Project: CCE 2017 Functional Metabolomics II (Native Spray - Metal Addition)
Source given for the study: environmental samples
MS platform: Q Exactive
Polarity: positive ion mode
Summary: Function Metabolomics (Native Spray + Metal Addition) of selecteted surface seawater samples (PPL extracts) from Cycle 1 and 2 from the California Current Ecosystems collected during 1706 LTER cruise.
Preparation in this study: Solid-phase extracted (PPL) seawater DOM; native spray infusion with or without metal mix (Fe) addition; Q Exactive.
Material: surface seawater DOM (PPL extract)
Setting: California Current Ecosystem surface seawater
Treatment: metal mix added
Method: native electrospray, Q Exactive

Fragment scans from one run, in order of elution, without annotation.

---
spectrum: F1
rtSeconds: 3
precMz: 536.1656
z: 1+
masses: [91.0579,149.0449,167.0554,223.0634,225.0424,239.0949,281.0507,283.0303,299.0616,344.9764,359.0282,415.0369,503.1078]
heights: [0.104,0.195,0.250,0.047,0.046,0.090,0.162,0.056,1.000,0.146,0.089,0.135,0.053]

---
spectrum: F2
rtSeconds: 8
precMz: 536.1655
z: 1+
masses: [91.0579,149.0449,167.0554,225.0427,239.0951,281.0509,283.0307,299.0616,344.9763,359.0289,415.0364,503.1089]
heights: [0.105,0.168,0.248,0.040,0.065,0.150,0.057,1.000,0.145,0.078,0.118,0.040]

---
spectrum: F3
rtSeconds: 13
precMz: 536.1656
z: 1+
masses: [91.0579,149.0448,167.0554,223.0635,225.0426,239.0949,281.0508,283.0302,299.0616,344.9765,359.0286,415.0364,503.1066]
heights: [0.111,0.175,0.244,0.046,0.043,0.074,0.144,0.055,1.000,0.149,0.077,0.128,0.054]

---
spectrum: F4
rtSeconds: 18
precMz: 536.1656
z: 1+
masses: [91.0579,149.0448,167.0554,223.0636,239.0945,281.0509,283.0305,299.0616,344.9765,359.0293,415.0369,503.1093]
heights: [0.110,0.177,0.235,0.048,0.079,0.141,0.062,1.000,0.167,0.085,0.137,0.045]

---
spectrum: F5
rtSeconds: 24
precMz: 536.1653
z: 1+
masses: [91.0579,149.0449,167.0554,223.0637,225.0431,239.0948,281.0510,283.0302,299.0616,344.9762,359.0284,415.0368,503.1089]
heights: [0.109,0.166,0.240,0.050,0.043,0.089,0.159,0.064,1.000,0.156,0.089,0.116,0.052]

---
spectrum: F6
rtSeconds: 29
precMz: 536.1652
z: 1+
masses: [91.0579,149.0449,167.0555,221.0846,223.0637,225.0428,239.0948,281.0511,283.0305,299.0616,344.9764,359.0288,415.0364,503.1064]
heights: [0.114,0.207,0.242,0.042,0.045,0.051,0.073,0.157,0.057,1.000,0.142,0.080,0.116,0.058]

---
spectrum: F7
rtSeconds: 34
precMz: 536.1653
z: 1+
masses: [91.0579,149.0449,167.0554,223.0639,225.0430,239.0946,281.0509,283.0294,299.0616,344.9762,359.0283,415.0358,503.1055]
heights: [0.109,0.167,0.246,0.042,0.054,0.079,0.164,0.064,1.000,0.168,0.091,0.138,0.051]

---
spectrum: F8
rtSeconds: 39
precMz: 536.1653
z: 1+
masses: [91.0580,149.0449,167.0555,223.0635,225.0428,239.0946,281.0509,283.0300,299.0615,344.9764,359.0281,415.0370,503.1077]
heights: [0.114,0.180,0.245,0.048,0.049,0.077,0.148,0.063,1.000,0.144,0.076,0.120,0.053]

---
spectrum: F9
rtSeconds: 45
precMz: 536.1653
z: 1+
masses: [91.0579,149.0448,167.0554,223.0633,225.0422,239.0947,281.0506,283.0298,299.0614,344.9760,359.0283,415.0359,503.1072]
heights: [0.108,0.178,0.240,0.047,0.049,0.074,0.151,0.054,1.000,0.140,0.095,0.119,0.059]

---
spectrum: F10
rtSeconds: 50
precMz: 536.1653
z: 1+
masses: [91.0579,149.0449,167.0554,223.0633,239.0948,281.0508,283.0303,299.0615,344.9765,359.0282,415.0367,503.1082]
heights: [0.104,0.184,0.267,0.048,0.078,0.150,0.063,1.000,0.141,0.083,0.147,0.053]

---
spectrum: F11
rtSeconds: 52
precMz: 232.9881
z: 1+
masses: [90.9772,104.9927]
heights: [1.000,0.451]

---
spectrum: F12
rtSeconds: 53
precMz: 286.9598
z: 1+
masses: [90.9772,104.9927,218.9727]
heights: [1.000,0.118,0.334]

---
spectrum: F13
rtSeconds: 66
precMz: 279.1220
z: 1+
masses: [80.9485,82.9455,145.1013,147.0918,149.0232,149.0960,159.0809,159.1170,173.0962,173.1327,177.0910,187.1115,219.1014,219.1348,247.1069,247.1351,261.1218,261.1517]
heights: [1.000,0.880,0.437,0.951,0.488,0.503,0.466,0.519,0.523,0.418,0.438,0.668,0.519,0.672,0.715,0.684,0.810,0.618]

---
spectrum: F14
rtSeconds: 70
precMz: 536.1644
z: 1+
masses: [91.0580,149.0449,167.0554,223.0635,225.0424,239.0946,281.0508,283.0306,299.0616,344.9766,359.0279,415.0359,503.1060]
heights: [0.108,0.171,0.253,0.044,0.045,0.068,0.145,0.057,1.000,0.140,0.087,0.119,0.047]

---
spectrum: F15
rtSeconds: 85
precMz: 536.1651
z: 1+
masses: [91.0579,149.0449,167.0553,223.0639,225.0430,239.0946,281.0507,283.0301,299.0614,344.9760,359.0281,415.0363,503.1066]
heights: [0.102,0.176,0.249,0.041,0.045,0.073,0.134,0.066,1.000,0.145,0.095,0.122,0.062]

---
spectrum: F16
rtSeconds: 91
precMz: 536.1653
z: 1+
masses: [91.0579,149.0449,167.0554,223.0639,225.0425,239.0944,281.0508,283.0301,299.0616,344.9761,359.0273,415.0368,503.1062]
heights: [0.112,0.176,0.258,0.048,0.044,0.083,0.133,0.077,1.000,0.160,0.080,0.131,0.063]

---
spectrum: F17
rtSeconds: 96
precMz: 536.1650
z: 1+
masses: [91.0579,149.0448,167.0554,223.0638,225.0426,239.0945,281.0506,283.0297,299.0614,344.9763,359.0275,415.0365,503.1076]
heights: [0.117,0.179,0.238,0.045,0.052,0.079,0.157,0.077,1.000,0.162,0.089,0.140,0.057]

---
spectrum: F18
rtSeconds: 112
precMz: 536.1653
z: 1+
masses: [91.0579,149.0450,167.0554,221.0833,223.0638,225.0431,239.0949,281.0508,283.0309,299.0616,344.9765,359.0293,415.0367,503.1081]
heights: [0.137,0.185,0.270,0.045,0.057,0.046,0.073,0.159,0.049,1.000,0.147,0.094,0.159,0.048]

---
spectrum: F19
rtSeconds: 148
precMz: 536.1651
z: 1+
masses: [91.0579,149.0449,167.0554,225.0434,239.0947,281.0510,283.0301,299.0617,344.9765,359.0273,415.0372,503.1108]
heights: [0.136,0.174,0.231,0.042,0.074,0.141,0.065,1.000,0.138,0.071,0.137,0.067]

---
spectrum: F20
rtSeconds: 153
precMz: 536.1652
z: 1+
masses: [91.0578,149.0449,167.0553,225.0429,239.0950,281.0510,283.0313,299.0615,344.9764,359.0289,415.0368,503.1061]
heights: [0.128,0.161,0.252,0.046,0.065,0.140,0.044,1.000,0.152,0.077,0.120,0.057]

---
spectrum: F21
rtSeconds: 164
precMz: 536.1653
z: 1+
masses: [91.0579,149.0449,167.0554,225.0428,239.0941,281.0504,283.0312,299.0614,344.9762,359.0280,415.0356,503.1095]
heights: [0.105,0.174,0.240,0.053,0.068,0.133,0.049,1.000,0.122,0.075,0.112,0.062]

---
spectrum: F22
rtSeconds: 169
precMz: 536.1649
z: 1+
masses: [91.0579,149.0448,167.0554,239.0950,281.0510,283.0309,299.0614,344.9759,359.0289,415.0359,503.1061]
heights: [0.110,0.146,0.246,0.077,0.158,0.058,1.000,0.169,0.082,0.112,0.054]

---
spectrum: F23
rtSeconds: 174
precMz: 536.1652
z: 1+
masses: [91.0580,149.0448,167.0554,223.0643,225.0432,239.0955,281.0507,283.0303,299.0617,344.9765,359.0288,415.0365,503.1078]
heights: [0.117,0.155,0.227,0.041,0.040,0.092,0.137,0.086,1.000,0.181,0.090,0.116,0.043]

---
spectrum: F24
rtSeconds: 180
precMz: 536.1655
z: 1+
masses: [91.0579,149.0450,167.0555,225.0434,239.0949,281.0510,283.0297,299.0617,312.1633,344.9765,359.0287,415.0374,503.1064]
heights: [0.118,0.193,0.269,0.046,0.056,0.160,0.059,1.000,0.042,0.162,0.073,0.112,0.046]

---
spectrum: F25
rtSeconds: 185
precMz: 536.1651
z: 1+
masses: [91.0578,149.0448,167.0552,223.0640,225.0435,239.0945,281.0504,283.0299,299.0616,344.9767,359.0273,415.0372,503.1073]
heights: [0.107,0.204,0.206,0.046,0.048,0.081,0.139,0.060,1.000,0.143,0.095,0.119,0.049]

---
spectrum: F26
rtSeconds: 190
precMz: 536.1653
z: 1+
masses: [91.0578,149.0448,167.0555,239.0947,281.0513,283.0305,299.0616,344.9760,359.0281,415.0365,503.1089]
heights: [0.087,0.200,0.241,0.086,0.138,0.080,1.000,0.156,0.080,0.121,0.054]

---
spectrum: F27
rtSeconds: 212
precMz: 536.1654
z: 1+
masses: [91.0581,149.0449,167.0555,223.0649,239.0950,281.0506,283.0300,299.0615,344.9767,359.0284,415.0361,503.1090]
heights: [0.099,0.189,0.256,0.041,0.070,0.127,0.064,1.000,0.158,0.055,0.130,0.051]

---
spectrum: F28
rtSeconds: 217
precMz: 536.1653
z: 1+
masses: [91.0579,149.0450,167.0555,221.0844,239.0950,281.0509,283.0306,299.0616,344.9761,359.0281,415.0365,503.1081]
heights: [0.109,0.191,0.277,0.047,0.061,0.143,0.074,1.000,0.147,0.085,0.122,0.058]

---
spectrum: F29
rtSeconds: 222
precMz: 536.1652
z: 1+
masses: [91.0578,149.0448,167.0552,225.0427,239.0957,281.0503,283.0294,299.0614,344.9760,359.0292,415.0358,503.1039]
heights: [0.134,0.187,0.251,0.057,0.087,0.135,0.066,1.000,0.158,0.082,0.119,0.050]

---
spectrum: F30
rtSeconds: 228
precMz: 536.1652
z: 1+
masses: [91.0579,149.0449,167.0554,223.0641,225.0429,239.0944,281.0504,283.0311,299.0615,344.9765,359.0276,415.0362,503.1064]
heights: [0.094,0.158,0.270,0.040,0.058,0.106,0.183,0.046,1.000,0.140,0.105,0.129,0.058]
